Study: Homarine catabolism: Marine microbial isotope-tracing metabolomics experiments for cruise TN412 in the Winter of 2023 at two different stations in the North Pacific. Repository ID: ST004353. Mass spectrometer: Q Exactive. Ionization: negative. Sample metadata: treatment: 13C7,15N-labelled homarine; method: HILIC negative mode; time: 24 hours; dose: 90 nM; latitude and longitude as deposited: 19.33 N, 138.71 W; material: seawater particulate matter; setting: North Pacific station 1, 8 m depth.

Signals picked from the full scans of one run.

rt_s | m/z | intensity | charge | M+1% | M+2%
245 | 264.101 | 4.6e4 | - | - | -
245 | 128.034 | 4.3e4 | - | - | -
246 | 116.034 | 4.2e4 | - | - | -
247 | 61.002 | 1.3e5 | - | - | -
247 | 176.065 | 6.2e4 | - | - | -
247 | 252.101 | 5.4e4 | - | - | -
247 | 135.038 | 4.9e4 | - | - | -
247 | 148.087 | 4.3e4 | - | - | -
248 | 146.024 | 4.7e4 | - | - | -
250 | 72.992 | 5.6e4 | - | - | -
250 | 170.072 | 4.7e4 | - | - | -
251 | 148.062 | 1.6e5 | - | - | -
251 | 120.019 | 1.2e5 | - | - | -
251 | 215.105 | 9.8e4 | - | - | -
251 | 139.062 | 8.0e4 | - | - | -
251 | 205.073 | 7.9e4 | - | - | -
251 | 214.109 | 6.5e4 | - | - | -
251 | 220.084 | 6.3e4 | - | - | -
251 | 83.043 | 6.3e4 | - | - | -
251 | 257.116 | 5.1e4 | - | - | -
251 | 176.046 | 4.8e4 | - | - | -
251 | 266.116 | 4.8e4 | - | - | -
251 | 199.081 | 4.4e4 | - | - | -
252 | 136.990 | 7.4e4 | - | - | -
252 | 61.027 | 7.1e4 | - | - | -
252 | 170.047 | 6.9e4 | - | - | -
252 | 226.110 | 4.9e4 | - | - | -
252 | 148.112 | 4.8e4 | - | - | -
252 | 93.018 | 4.7e4 | - | - | -
253 | 120.043 | 7.5e4 | - | - | -
253 | 105.032 | 5.3e4 | - | - | -
254 | 255.100 | 8.8e4 | - | - | -
254 | 164.057 | 8.1e4 | - | - | -
254 | 71.013 | 4.9e4 | - | - | -
254 | 162.030 | 4.4e4 | - | - | -
256 | 87.008 | 4.3e4 | - | - | -
256 | 226.085 | 4.3e4 | - | - | -
257 | 94.040 | 1.8e5 | - | - | -
257 | 115.050 | 8.4e4 | - | - | -
257 | 93.020 | 4.6e4 | - | - | -
257 | 97.051 | 4.6e4 | - | - | -
257 | 86.024 | 4.7e5 | - | - | -
257 | 67.029 | 3.7e5 | - | - | -
257 | 149.046 | 3.4e5 | - | - | -
257 | 76.987 | 3.2e5 | - | - | -
257 | 69.008 | 2.8e5 | - | - | -
257 | 123.067 | 2.0e5 | - | - | -
257 | 61.017 | 1.5e5 | - | - | -
257 | 140.046 | 1.3e5 | - | - | -
257 | 108.032 | 8.4e4 | - | - | -
257 | 160.070 | 6.6e4 | - | - | -
257 | 185.046 | 6.6e4 | - | - | -
257 | 163.070 | 5.7e4 | - | - | -
257 | 141.066 | 5.6e4 | - | - | -
257 | 126.030 | 5.0e4 | - | - | -
257 | 232.084 | 4.4e4 | - | - | -
257 | 138.941 | 4.2e4 | - | - | -
258 | 72.992 | 8.9e4 | - | - | -
258 | 151.039 | 5.3e4 | - | - | -
258 | 112.998 | 4.2e4 | - | - | -
259 | 114.935 | 1.7e5 | - | - | -
259 | 103.029 | 6.1e4 | - | - | -
259 | 97.003 | 6.1e4 | - | - | -
259 | 264.101 | 5.7e4 | - | - | -
259 | 143.082 | 5.4e4 | - | - | -
259 | 96.032 | 5.1e4 | - | - | -
259 | 212.132 | 4.2e4 | - | - | -
260 | 73.016 | 9.9e4 | - | - | -
260 | 121.029 | 7.5e4 | - | - | -
260 | 85.003 | 4.9e4 | - | - | -
262 | 116.024 | 2.9e5 | - | - | -
262 | 61.017 | 1.9e5 | - | - | -
262 | 226.054 | 8.3e4 | - | - | -
262 | 241.084 | 8.3e4 | - | - | -
262 | 61.027 | 7.7e4 | - | - | -
262 | 158.054 | 7.4e4 | - | - | -
262 | 197.083 | 7.2e4 | - | - | -
262 | 132.039 | 7.0e4 | - | - | -
262 | 226.110 | 6.1e4 | - | - | -
262 | 148.070 | 6.0e4 | - | - | -
262 | 96.019 | 5.9e4 | - | - | -
263 | 243.100 | 1.1e5 | - | - | -
263 | 154.061 | 6.7e4 | - | - | -
263 | 165.041 | 5.9e4 | - | - | -
263 | 269.116 | 5.6e4 | - | - | -
263 | 160.087 | 5.5e4 | - | - | -
263 | 116.034 | 5.0e4 | - | - | -
264 | 61.036 | 8.5e4 | - | - | -
264 | 176.046 | 5.3e4 | - | - | -
264 | 215.105 | 4.9e4 | - | - | -
264 | 188.082 | 4.8e4 | - | - | -
265 | 213.074 | 1.4e5 | - | - | -
265 | 207.088 | 6.1e4 | - | - | -
265 | 182.047 | 5.9e4 | - | - | -
265 | 195.067 | 4.7e4 | - | - | -
266 | 93.045 | 2.2e5 | - | - | -
266 | 473.283 | 5.5e4 | - | - | -
267 | 61.017 | 2.0e5 | - | - | -
267 | 66.017 | 5.9e4 | - | - | -
267 | 80.011 | 5.0e4 | - | - | -
